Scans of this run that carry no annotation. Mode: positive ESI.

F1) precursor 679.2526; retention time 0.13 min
++++ [> 60 %]: m/z 365.137
+++ [25–60 %]: m/z 337.105
++ [5–25 %]: m/z 338.109 366.140
+ [≤ 5 %]: m/z 367.140 391.088

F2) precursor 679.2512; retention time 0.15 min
++++ [> 60 %]: m/z 337.106 365.136
++ [5–25 %]: m/z 338.108 366.140
+ [≤ 5 %]: m/z 367.144

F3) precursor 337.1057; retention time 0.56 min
++++ [> 60 %]: m/z 337.106
+++ [25–60 %]: m/z 120.082
++ [5–25 %]: m/z 105.031 149.062 151.067 166.087 227.134
+ [≤ 5 %]: m/z 121.085 123.045

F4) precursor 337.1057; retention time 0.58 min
++++ [> 60 %]: m/z 337.105
++ [5–25 %]: m/z 105.036 120.082 123.047 149.061 166.086
+ [≤ 5 %]: m/z 150.062

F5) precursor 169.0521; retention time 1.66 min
++++ [> 60 %]: m/z 111.009
+++ [25–60 %]: m/z 126.034 141.056
++ [5–25 %]: m/z 68.997 112.014 124.019
+ [≤ 5 %]: m/z 81.036 96.023 111.047 142.060

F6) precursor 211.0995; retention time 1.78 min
++++ [> 60 %]: m/z 105.035 149.061
+++ [25–60 %]: m/z 193.136
++ [5–25 %]: m/z 95.050 96.070 106.039 109.076 150.065 165.141
+ [≤ 5 %]: m/z 91.056

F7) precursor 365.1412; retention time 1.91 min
++++ [> 60 %]: m/z 365.141
++ [5–25 %]: m/z 81.046 97.067 105.038 167.072 205.046 215.022 217.041 235.050

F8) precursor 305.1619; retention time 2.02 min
++++ [> 60 %]: m/z 137.062 305.162
++ [5–25 %]: m/z 138.066
+ [≤ 5 %]: m/z 122.039 153.076 181.067 209.064 213.094 217.045 241.093

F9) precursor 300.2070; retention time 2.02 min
++++ [> 60 %]: m/z 137.062
++ [5–25 %]: m/z 89.061 122.040 133.088 153.072
+ [≤ 5 %]: m/z 105.034 138.066 156.144 181.067 241.090

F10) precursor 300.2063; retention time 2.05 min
++++ [> 60 %]: m/z 137.062
+++ [25–60 %]: m/z 89.061
++ [5–25 %]: m/z 122.039 133.089 156.141 177.116 181.066 283.182
+ [≤ 5 %]: m/z 138.065 213.093

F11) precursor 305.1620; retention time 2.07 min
++++ [> 60 %]: m/z 305.162
+++ [25–60 %]: m/z 137.062
+ [≤ 5 %]: m/z 94.044 122.039 123.046 138.066 153.074 181.068 213.095 241.090

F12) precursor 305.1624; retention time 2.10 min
++++ [> 60 %]: m/z 305.162
++ [5–25 %]: m/z 137.062
+ [≤ 5 %]: m/z 122.038 138.065 153.073 181.068 213.093

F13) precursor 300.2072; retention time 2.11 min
++++ [> 60 %]: m/z 137.062
+++ [25–60 %]: m/z 89.061 133.088
++ [5–25 %]: m/z 122.038 138.065 177.115 283.180
+ [≤ 5 %]: m/z 90.064 213.097 241.092

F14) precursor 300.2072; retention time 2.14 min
++++ [> 60 %]: m/z 137.063
+++ [25–60 %]: m/z 89.061 133.089
++ [5–25 %]: m/z 122.037 177.116 283.178
+ [≤ 5 %]: m/z 138.066 153.069 213.094 241.089

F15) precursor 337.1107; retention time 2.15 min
++++ [> 60 %]: m/z 337.111
++ [5–25 %]: m/z 105.035 137.062 215.028
+ [≤ 5 %]: m/z 106.039 149.062 160.995 317.151

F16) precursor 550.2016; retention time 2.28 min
++++ [> 60 %]: m/z 303.092
++ [5–25 %]: m/z 151.042 304.096 337.111 338.115
+ [≤ 5 %]: m/z 139.042 181.054 233.083 285.081 305.101

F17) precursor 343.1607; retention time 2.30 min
++++ [> 60 %]: m/z 105.035 163.078
+++ [25–60 %]: m/z 153.057 181.053 185.085
++ [5–25 %]: m/z 125.062 154.065 164.082 211.148
+ [≤ 5 %]: m/z 341.158

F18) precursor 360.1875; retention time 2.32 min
++++ [> 60 %]: m/z 181.053
+++ [25–60 %]: m/z 105.036 163.080
++ [5–25 %]: m/z 153.057 164.083 171.070 182.056
+ [≤ 5 %]: m/z 106.040 140.050 155.072

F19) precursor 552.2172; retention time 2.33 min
++++ [> 60 %]: m/z 303.093
++ [5–25 %]: m/z 151.043 209.082 304.095 337.113 365.144 366.146
+ [≤ 5 %]: m/z 181.054 241.145 338.116

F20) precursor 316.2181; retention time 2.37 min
++++ [> 60 %]: m/z 149.063
+++ [25–60 %]: m/z 102.093 105.036
++ [5–25 %]: m/z 123.119 150.066 316.218
+ [≤ 5 %]: m/z 81.072 84.083 115.041 128.109

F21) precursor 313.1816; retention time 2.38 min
++++ [> 60 %]: m/z 149.063
+++ [25–60 %]: m/z 105.036
++ [5–25 %]: m/z 102.094 123.119 150.066 251.144 313.180
+ [≤ 5 %]: m/z 233.131 269.156 295.171

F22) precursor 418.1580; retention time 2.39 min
++++ [> 60 %]: m/z 151.042 303.092
++ [5–25 %]: m/z 116.073 123.047 139.043 147.047 165.058 181.054 209.083 304.095

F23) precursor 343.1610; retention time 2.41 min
++++ [> 60 %]: m/z 105.036 163.078
++ [5–25 %]: m/z 106.039 164.083 181.053 185.084 193.139 211.149
+ [≤ 5 %]: m/z 95.053 153.061

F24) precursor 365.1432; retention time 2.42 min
++++ [> 60 %]: m/z 167.074 347.175
+++ [25–60 %]: m/z 365.143
++ [5–25 %]: m/z 168.076 301.113 348.174 363.168
+ [≤ 5 %]: m/z 170.080 213.096 215.030

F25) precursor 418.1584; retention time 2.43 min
++++ [> 60 %]: m/z 151.042 303.092
++ [5–25 %]: m/z 116.073 123.047 139.042 147.048 165.060 181.054 207.069 304.095

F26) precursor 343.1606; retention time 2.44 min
++++ [> 60 %]: m/z 105.035 163.079
++ [5–25 %]: m/z 106.039 164.082 193.138 211.148
+ [≤ 5 %]: m/z 181.055 194.142 197.014 341.165

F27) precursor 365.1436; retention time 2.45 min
++++ [> 60 %]: m/z 167.074 347.174
+++ [25–60 %]: m/z 365.144
++ [5–25 %]: m/z 168.076 348.178 363.173
+ [≤ 5 %]: m/z 105.038 124.055 151.044 215.028

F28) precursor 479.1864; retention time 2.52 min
++++ [> 60 %]: m/z 185.085 194.062 197.085 209.086 227.097
+++ [25–60 %]: m/z 167.074 195.069 251.130 263.097 281.108

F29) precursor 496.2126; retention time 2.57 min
++++ [> 60 %]: m/z 185.086
++ [5–25 %]: m/z 115.042 153.058 154.065 181.091 197.090 227.097 251.130 283.159 337.115

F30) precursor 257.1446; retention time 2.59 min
++++ [> 60 %]: m/z 137.063
+++ [25–60 %]: m/z 105.072 133.068
++ [5–25 %]: m/z 107.051 122.040 138.067 163.078 165.096
+ [≤ 5 %]: m/z 135.085 191.160

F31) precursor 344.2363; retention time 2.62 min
++++ [> 60 %]: m/z 89.062 133.089
+++ [25–60 %]: m/z 105.036 163.080
++ [5–25 %]: m/z 177.117 283.181 327.210
+ [≤ 5 %]: m/z 87.045 107.072 239.156

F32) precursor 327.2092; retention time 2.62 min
++++ [> 60 %]: m/z 89.062
+++ [25–60 %]: m/z 133.089
++ [5–25 %]: m/z 177.117 325.169
+ [≤ 5 %]: m/z 105.038 107.074 140.073 217.082 261.069 307.156

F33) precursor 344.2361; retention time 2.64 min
++++ [> 60 %]: m/z 89.062 105.036 133.089 163.079
++ [5–25 %]: m/z 106.040 153.058 164.082 177.114 185.084 327.206

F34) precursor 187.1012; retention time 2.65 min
++++ [> 60 %]: m/z 95.088 123.083
+++ [25–60 %]: m/z 79.056 81.072 105.072
++ [5–25 %]: m/z 67.057 93.072 105.047 124.087 151.078

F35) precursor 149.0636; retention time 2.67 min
++++ [> 60 %]: m/z 105.038
+++ [25–60 %]: m/z 95.051
++ [5–25 %]: m/z 77.041 106.042 149.065
+ [≤ 5 %]: m/z 79.058 96.056

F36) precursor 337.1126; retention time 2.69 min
++++ [> 60 %]: m/z 337.114
++ [5–25 %]: m/z 139.057 167.075 195.080 215.027 233.075 261.070 335.162 335.191
+ [≤ 5 %]: m/z 96.072

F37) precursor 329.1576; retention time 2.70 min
++++ [> 60 %]: m/z 136.079 149.063
++ [5–25 %]: m/z 91.057 105.036 119.052 120.084 137.083 265.162 327.199
+ [≤ 5 %]: m/z 309.188

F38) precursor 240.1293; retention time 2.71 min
++++ [> 60 %]: m/z 126.059
+++ [25–60 %]: m/z 105.037
++ [5–25 %]: m/z 95.087 111.036 123.075 127.063 137.100 215.024 217.080 240.131

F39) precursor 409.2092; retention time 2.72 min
++++ [> 60 %]: m/z 391.203 409.206
+++ [25–60 %]: m/z 407.195
++ [5–25 %]: m/z 230.144 323.204 392.207
+ [≤ 5 %]: m/z 124.041 164.111 347.175 393.214

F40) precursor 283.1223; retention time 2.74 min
++++ [> 60 %]: m/z 177.143 247.151 265.156 283.122
+++ [25–60 %]: m/z 219.156 223.150 281.145
++ [5–25 %]: m/z 191.158 205.139 253.162

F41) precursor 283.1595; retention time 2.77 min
++++ [> 60 %]: m/z 265.149 283.160
+++ [25–60 %]: m/z 281.145
++ [5–25 %]: m/z 99.046 172.066 177.143 202.113 235.151 247.145 266.155

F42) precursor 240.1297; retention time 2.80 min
++++ [> 60 %]: m/z 126.058
+++ [25–60 %]: m/z 240.129
++ [5–25 %]: m/z 105.036 111.035 127.062
+ [≤ 5 %]: m/z 95.053 109.069 135.085

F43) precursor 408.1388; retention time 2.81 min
++++ [> 60 %]: m/z 124.041
+++ [25–60 %]: m/z 106.031 250.077 391.205
++ [5–25 %]: m/z 109.030 136.083 268.089 278.166 363.171 392.206

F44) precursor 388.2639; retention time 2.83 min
++++ [> 60 %]: m/z 89.062 133.089
+++ [25–60 %]: m/z 177.117
++ [5–25 %]: m/z 371.238
+ [≤ 5 %]: m/z 87.047 90.066 107.073 134.093 221.144 327.209

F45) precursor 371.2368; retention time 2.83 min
++++ [> 60 %]: m/z 89.062 133.089
++ [5–25 %]: m/z 177.116 369.195
+ [≤ 5 %]: m/z 87.047 90.067 107.076 233.073 353.213

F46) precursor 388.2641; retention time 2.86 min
++++ [> 60 %]: m/z 89.062 133.089
+++ [25–60 %]: m/z 177.116
++ [5–25 %]: m/z 103.043 137.100 200.137 221.145 227.181 371.234 386.178

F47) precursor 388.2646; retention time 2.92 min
++++ [> 60 %]: m/z 200.137 386.175
+++ [25–60 %]: m/z 322.212
++ [5–25 %]: m/z 89.062 133.089 161.065 181.136 201.140 232.127 239.136

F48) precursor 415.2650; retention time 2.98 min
++++ [> 60 %]: m/z 89.062 133.090
++ [5–25 %]: m/z 134.092 177.118 239.132
+ [≤ 5 %]: m/z 87.048 202.113 231.060 241.111 249.074

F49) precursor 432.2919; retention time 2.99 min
++++ [> 60 %]: m/z 89.062 133.090
+++ [25–60 %]: m/z 177.117
++ [5–25 %]: m/z 87.046 134.093 415.265
+ [≤ 5 %]: m/z 90.066 151.043 178.120 221.145

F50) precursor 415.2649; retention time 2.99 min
++++ [> 60 %]: m/z 89.063 133.089
++ [5–25 %]: m/z 87.047 99.047 107.074 177.117 231.062 239.132 249.071
+ [≤ 5 %]: m/z 241.112

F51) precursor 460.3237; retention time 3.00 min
++++ [> 60 %]: m/z 305.099
+++ [25–60 %]: m/z 133.090 231.060 249.071 287.089
++ [5–25 %]: m/z 213.051 247.093 306.102 440.184 458.197

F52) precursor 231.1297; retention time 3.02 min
++++ [> 60 %]: m/z 184.174
+++ [25–60 %]: m/z 166.164
++ [5–25 %]: m/z 82.068 83.088 95.088 121.065 156.180 185.178 193.042 213.051

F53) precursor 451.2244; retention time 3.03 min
++++ [> 60 %]: m/z 451.227
++ [5–25 %]: m/z 393.220
+ [≤ 5 %]: m/z 151.043 225.118 239.131 249.073 265.148 277.109 394.224 435.231

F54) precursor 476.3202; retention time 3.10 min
++++ [> 60 %]: m/z 89.062 133.090
+++ [25–60 %]: m/z 177.118
++ [5–25 %]: m/z 134.093 221.145 459.293
+ [≤ 5 %]: m/z 87.046 90.066 178.121 181.055

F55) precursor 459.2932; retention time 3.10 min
++++ [> 60 %]: m/z 89.063 133.090
+++ [25–60 %]: m/z 177.117
+ [≤ 5 %]: m/z 87.047 90.066 131.073 134.095 175.102 178.121 457.258

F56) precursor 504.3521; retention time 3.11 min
++++ [> 60 %]: m/z 133.090
+++ [25–60 %]: m/z 89.062 177.117 459.293 504.354
++ [5–25 %]: m/z 131.053 163.081 181.055 249.119 299.157

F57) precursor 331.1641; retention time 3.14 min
++++ [> 60 %]: m/z 149.065
++ [5–25 %]: m/z 98.978 105.037 116.990 137.064 150.068 167.076 187.080 211.080 249.120

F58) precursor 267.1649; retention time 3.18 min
++++ [> 60 %]: m/z 267.165
+++ [25–60 %]: m/z 159.086 249.118
++ [5–25 %]: m/z 129.072 131.089 144.064 187.080 204.083 219.109 265.149

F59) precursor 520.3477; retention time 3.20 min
++++ [> 60 %]: m/z 89.062 133.090
+++ [25–60 %]: m/z 177.118
++ [5–25 %]: m/z 87.047 134.094 221.146 503.322 504.325 517.240
+ [≤ 5 %]: m/z 178.123

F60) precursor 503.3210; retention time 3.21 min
++++ [> 60 %]: m/z 89.063 133.090
+++ [25–60 %]: m/z 177.118
++ [5–25 %]: m/z 87.047 131.075 134.093
+ [≤ 5 %]: m/z 90.066 107.074 175.101 221.146

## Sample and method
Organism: Homo sapiens
Acquired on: maXis
Preparation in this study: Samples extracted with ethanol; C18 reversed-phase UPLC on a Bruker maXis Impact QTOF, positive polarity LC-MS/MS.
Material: oral cavity swab
Clinical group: healthy late preterm infant
Method: C18 RP-UPLC maXis Impact positive mode
Keywords: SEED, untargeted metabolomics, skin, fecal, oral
